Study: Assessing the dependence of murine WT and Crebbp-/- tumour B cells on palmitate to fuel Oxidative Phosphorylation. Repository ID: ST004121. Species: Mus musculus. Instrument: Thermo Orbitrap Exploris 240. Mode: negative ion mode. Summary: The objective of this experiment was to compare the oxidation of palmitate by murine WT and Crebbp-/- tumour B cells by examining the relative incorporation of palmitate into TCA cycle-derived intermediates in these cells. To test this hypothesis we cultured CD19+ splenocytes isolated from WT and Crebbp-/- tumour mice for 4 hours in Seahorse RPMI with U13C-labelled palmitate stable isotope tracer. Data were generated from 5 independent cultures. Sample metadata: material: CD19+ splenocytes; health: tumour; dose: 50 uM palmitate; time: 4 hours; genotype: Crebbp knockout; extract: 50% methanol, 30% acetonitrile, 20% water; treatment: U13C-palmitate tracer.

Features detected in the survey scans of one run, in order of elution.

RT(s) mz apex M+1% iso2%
911 813.734 6.8e5 - -
911 579.824 6.2e5 44 -
911 389.877 6.0e5 - -
911 632.806 5.8e5 - -
911 769.770 5.5e5 - -
911 860.047 5.1e5 - -
911 873.377 4.7e5 - -
911 833.744 4.6e5 - -
911 315.402 4.5e5 53 -
911 758.779 4.4e5 - -
911 100.218 3.7e5 - -
911 800.770 3.4e5 - -
911 752.767 3.2e5 - -
911 754.417 3.1e5 - -
911 711.434 2.8e5 - -
911 644.299 2.8e5 - -
911 515.850 2.7e5 - -
911 834.244 2.3e5 - -
911 399.884 2.0e5 - -
911 527.330 1.9e5 76 -
911 717.290 1.7e5 - -
911 710.117 1.7e5 - -
911 84.991 1.4e5 - -
911 85.750 1.0e5 - -
912 376.907 7.3e5 - -
912 162.965 5.8e5 - -
912 335.398 4.9e5 - -
912 190.955 4.8e5 - -
912 420.864 4.7e5 - -
912 537.832 4.2e5 - -
912 124.002 3.6e5 - -
912 610.823 3.5e5 - -
912 208.954 3.1e5 - -
912 739.427 3.0e5 136 -
912 462.868 3.0e5 - -
912 648.118 2.8e5 - -
912 736.797 2.6e5 - -
912 473.859 2.6e5 - -
912 282.940 2.5e5 - -
912 71.011 2.5e5 - -
912 188.945 2.3e5 - -
912 388.887 2.2e5 - -
912 830.737 2.1e5 - -
912 750.263 2.0e5 - -
912 440.882 2.0e5 - -
912 725.107 1.9e5 - -
912 730.785 1.8e5 - -
912 886.726 1.7e5 - -
913 188.937 6.7e5 - -
913 187.955 5.3e5 - -
913 293.920 4.4e5 - -
913 359.891 4.2e5 - -
913 825.227 3.9e5 - -
913 115.001 3.7e5 - -
913 182.989 3.3e5 - -
913 294.915 3.3e5 - -
913 705.797 3.2e5 - -
913 253.927 2.9e5 - -
913 226.929 2.8e5 - -
913 408.883 2.5e5 - -
913 374.890 2.5e5 - -
913 82.974 2.2e5 - -
913 227.948 2.0e5 - -
913 165.973 1.6e5 - -
913 364.873 1.5e5 - -
913 767.750 1.5e5 175 -
913 311.891 1.5e5 - -
913 291.895 1.5e5 - -
913 222.915 1.4e5 - -
913 244.963 1.4e5 - -
913 803.743 1.3e5 - -
913 396.861 1.2e5 - -
913 452.853 1.1e5 - -
914 80.965 7.2e5 - -
914 686.777 4.5e5 - -
914 548.829 3.6e5 - -
914 162.999 2.1e5 - -
914 684.108 2.0e5 - -
914 93.001 1.8e5 - -
914 878.209 1.7e5 - -
914 370.872 1.6e5 - -
914 74.025 1.5e5 - -
914 81.991 1.4e5 - -
914 330.880 1.3e5 - -
914 372.893 1.2e5 - -
914 486.854 1.2e5 - -
914 203.987 9.3e4 - -
914 394.851 9.2e4 - -
915 181.009 2.9e5 - -
915 754.751 1.8e5 - -
915 206.047 1.4e5 - -
915 326.930 1.3e5 - -
915 224.916 1.0e5 - -
915 81.015 9.5e4 - -
915 74.962 7.5e4 - -
916 262.907 1.3e5 - -
916 652.815 1.1e5 - -
916 81.046 5.3e5 - -
916 228.940 4.5e5 - -
916 838.391 2.0e5 - -
916 803.245 1.1e5 - -
916 753.101 1.1e5 - -
916 180.958 9.8e4 - -
916 165.058 9.4e4 - -
916 146.980 9.0e4 - -
916 303.903 7.5e4 - -
916 697.108 6.5e4 - -
917 817.732 1.2e5 - -
917 878.705 9.8e4 - -
917 376.867 5.8e4 - -
918 719.095 1.6e5 - -
918 246.930 9.7e4 - -
918 792.241 8.9e4 - -
918 134.986 8.0e4 - -
918 217.066 5.2e4 - -
920 830.051 1.8e5 - -
920 74.025 1.6e5 - -
920 109.041 1.2e5 - -
920 885.694 9.6e4 - -
920 118.952 4.7e4 - -
921 832.712 1.9e5 - -
921 688.764 1.8e5 - -
921 794.729 1.1e5 - -
921 865.371 1.1e5 - -
921 821.721 9.7e4 - -
921 768.739 8.6e4 - -
921 116.035 6.4e4 - -
921 127.040 4.5e4 - -
921 140.966 4.3e4 - -
922 91.022 6.2e5 - -
922 620.783 4.5e5 - -
922 673.766 3.6e5 21 -
922 726.748 2.9e5 - -
922 693.761 2.9e5 30 -
922 567.801 2.8e5 - -
922 640.779 2.7e5 - -
922 587.797 2.3e5 - -
922 746.742 2.1e5 24 -
922 779.730 2.0e5 - -
922 662.775 1.5e5 - -
922 799.725 1.3e5 - -
922 724.086 1.1e5 - -
922 759.407 1.1e5 - -
922 715.756 1.0e5 - -
922 200.119 7.5e4 - -
922 704.765 7.2e4 - -
922 764.733 6.0e4 - -
922 860.695 4.8e4 - -
923 375.869 6.1e5 - -
923 840.699 4.7e5 - -
923 734.735 3.6e5 - -
923 648.766 1.6e5 - -
923 461.837 1.3e5 - -
923 701.748 1.3e5 - -
923 787.717 1.3e5 - -
923 609.792 9.1e4 - -
923 356.374 8.4e4 - -
923 621.285 7.1e4 - -
923 376.371 5.3e4 - -
923 863.711 5.2e4 - -
923 534.815 5.1e4 - -
924 355.873 7.1e5 - -
924 456.834 6.6e5 - -
924 628.771 5.8e5 12 -
924 522.806 5.3e5 - -
924 562.799 3.2e5 - -
924 681.753 2.6e5 - -
924 575.788 1.5e5 - -
924 595.784 1.5e5 - -
924 469.824 1.4e5 - -
924 689.740 1.4e5 - -
924 500.824 1.3e5 - -
924 818.716 1.0e5 - -
924 409.356 9.8e4 79 -
924 670.761 9.3e4 - -
924 302.891 8.6e4 - -
924 795.705 8.5e4 - -
924 668.763 7.7e4 - -
924 342.883 7.2e4 - -
924 115.004 5.9e4 - -
925 363.860 4.0e5 - -
925 856.673 2.9e5 - -
925 383.856 2.7e5 - -
925 750.709 2.6e5 - -
925 636.757 2.2e5 - -
925 583.775 1.6e5 - -
925 477.811 1.4e5 - -
925 742.722 1.4e5 - -
925 284.898 1.3e5 - -
925 603.771 1.1e5 - -
925 417.343 6.1e4 - -
925 394.860 6.0e4 - -
926 424.829 4.2e5 22 -
926 538.780 3.7e5 - -
926 644.745 3.6e5 - -
926 371.847 2.5e5 - -
926 578.773 2.5e5 - -
926 872.647 2.0e5 - -
926 766.683 1.9e5 - -
926 391.843 1.7e5 - -
926 516.798 1.7e5 - -
926 652.731 1.4e5 - -
926 591.762 1.3e5 - -
926 485.798 1.1e5 - -
926 288.896 9.8e4 - -
926 399.830 8.3e4 - -
926 705.714 7.5e4 - -
926 713.701 7.2e4 - -
926 474.807 6.3e4 - -
926 700.711 6.0e4 - -
926 458.832 5.3e4 - -
926 684.738 4.5e4 - -
927 472.808 3.9e5 - -
927 660.718 2.5e5 - -
927 379.834 1.5e5 - -
927 594.747 1.4e5 - -
927 888.621 1.3e5 - -
927 782.657 1.2e5 - -
927 493.785 1.2e5 39 -
927 599.749 1.1e5 - -
927 368.842 1.0e5 - -
927 721.688 8.7e4 - -
927 638.737 8.2e4 - -
927 616.754 5.4e4 - -
927 729.676 4.1e4 - -
928 198.905 5.9e5 - -
928 554.754 2.9e5 - -
928 440.803 2.9e5 31 -
928 488.782 2.8e5 - -
928 532.772 1.8e5 - -
928 676.692 1.7e5 - -
928 180.932 1.4e5 - -
928 71.014 8.5e4 - -
928 410.834 7.9e4 - -
928 490.780 7.2e4 - -
928 556.752 5.3e4 - -
928 776.649 5.1e4 - -
928 488.808 3.9e4 - -
929 448.790 7.7e5 8 21
929 570.728 2.7e5 - -
929 304.870 1.7e5 - -
929 692.666 1.4e5 - -
929 798.631 1.2e5 - -
929 387.820 1.1e5 - -
929 814.605 1.0e5 33 48
929 610.721 1.0e5 - -
929 509.759 9.9e4 - -
929 654.710 8.0e4 - -
929 623.710 7.3e4 - -
929 572.726 7.0e4 - -
929 395.807 5.7e4 - -
929 732.658 5.0e4 - -
929 694.664 5.0e4 - -
929 639.684 4.8e4 - -
929 754.666 4.6e4 - -
929 158.950 4.5e4 - -
929 382.818 7.3e5 - -
929 200.942 6.8e5 - -
929 156.952 5.9e5 - -
929 548.746 2.4e5 - -
929 504.756 2.3e5 - -
929 140.940 1.9e5 - -
929 384.816 1.5e5 - -
929 426.808 1.3e5 - -
929 708.640 1.2e5 - -
929 456.777 1.2e5 - -
929 670.685 1.1e5 - -
929 830.579 8.6e4 - -
929 632.729 8.1e4 - -
929 626.695 8.0e4 - -
929 526.764 7.4e4 - -
929 222.924 6.8e4 - -
929 388.852 6.8e4 - -
929 202.940 6.3e4 - -
929 487.777 6.2e4 - -
929 550.744 6.0e4 - -
929 457.776 5.9e4 - -
929 832.577 5.8e4 - -
929 168.057 5.8e4 - -
929 506.754 5.7e4 - -
929 792.623 5.0e4 - -
929 726.675 4.6e4 - -
930 464.764 6.1e5 9 26
930 586.702 2.1e5 - -
930 186.104 1.1e5 - -
930 566.718 8.8e4 - -
930 846.553 8.8e4 - -
930 648.703 7.9e4 - -
930 588.700 7.4e4 - -
930 808.597 7.1e4 - -
930 522.728 6.2e4 - -
930 700.654 5.3e4 - -
930 848.550 5.2e4 - -
930 748.658 5.0e4 - -
930 495.764 4.8e4 - -
930 544.736 4.7e4 - -
930 770.640 4.5e4 - -
930 710.639 4.1e4 - -
931 194.908 4.7e5 - -
931 564.720 2.3e5 - -
931 442.782 1.9e5 - -
931 520.730 1.5e5 - -
931 724.614 1.0e5 - -
931 282.888 8.2e4 - -
931 504.782 8.0e4 - -
931 196.906 6.5e4 - -
931 642.669 6.4e4 - -
931 614.698 5.1e4 - -
931 545.742 5.0e4 - -
931 606.712 4.7e4 - -
931 726.612 4.4e4 - -
932 398.792 5.8e5 - -
932 320.844 5.1e5 - -
932 141.974 2.0e5 - -
932 400.790 1.6e5 - -
932 74.025 1.3e5 - -
932 404.826 1.2e5 - -
932 680.650 9.7e4 53 -
932 686.659 9.3e4 - -
932 626.720 7.6e4 - -
932 238.898 7.5e4 - -
932 172.917 7.1e4 - -
932 161.957 6.7e4 - -
932 786.614 6.5e4 - -
932 116.962 5.5e4 - -
932 604.739 4.9e4 - -
932 656.689 4.0e4 - -
933 292.828 6.9e5 - -
933 480.738 5.2e5 8 36
933 216.916 2.6e5 - -
933 458.756 2.2e5 - -
933 156.914 1.9e5 - -
933 119.002 1.6e5 - -
933 172.926 1.6e5 - -
933 602.676 1.6e5 - -
933 542.738 1.3e5 33 -
933 618.650 1.3e5 - -
933 664.676 1.2e5 31 50
933 322.842 1.1e5 - -
933 376.771 1.1e5 - -
933 702.633 9.2e4 - -
933 398.818 8.6e4 - -
933 422.798 8.1e4 - -
933 460.753 7.9e4 - -
933 561.716 7.8e4 - -
933 862.527 7.5e4 - -
933 254.872 7.4e4 - -
933 444.780 7.1e4 - -
933 740.588 6.3e4 - -
933 603.707 6.2e4 - -
933 764.632 6.0e4 50 -
933 240.857 6.0e4 - -
933 553.729 5.1e4 - -
933 630.671 5.1e4 - -
933 620.680 5.0e4 - -
933 86.985 5.0e4 - -
933 742.650 4.8e4 - -
933 818.562 4.8e4 - -
933 704.631 4.7e4 - -
933 360.836 4.5e4 - -
933 842.543 4.5e4 - -
933 864.525 4.5e4 - -
933 653.685 4.4e4 - -
933 492.760 4.2e4 - -
933 503.751 4.2e4 - -
933 362.796 4.2e4 - -
933 810.595 4.0e4 - -
933 673.662 3.9e4 - -
933 280.850 3.9e4 - -
934 336.817 5.8e5 - -
934 414.766 4.1e5 - -
934 374.773 3.4e5 - -
934 420.800 2.9e5 - -
934 496.711 2.8e5 - -
934 436.774 2.3e5 - -
934 580.694 2.0e5 - -
934 294.826 2.0e5 - -
934 338.815 1.7e5 - -
934 416.764 1.4e5 - -
934 498.709 1.3e5 - -
934 298.862 1.3e5 - -
934 260.906 1.2e5 - -
934 520.756 1.2e5 - -
934 596.668 1.2e5 - -
934 582.692 1.1e5 - -
934 130.975 1.1e5 - -
934 558.712 1.1e5 - -
934 536.704 1.0e5 - -
934 642.694 9.9e4 - -
934 604.674 8.9e4 - -
934 474.730 8.2e4 - -
934 512.685 7.4e4 - -
934 840.544 7.4e4 - -
934 802.588 6.9e4 - -
934 177.931 6.8e4 - -
934 620.648 6.4e4 - -
934 611.694 6.2e4 - -
934 110.001 6.2e4 - -
934 824.571 6.0e4 - -
934 254.863 5.2e4 - -
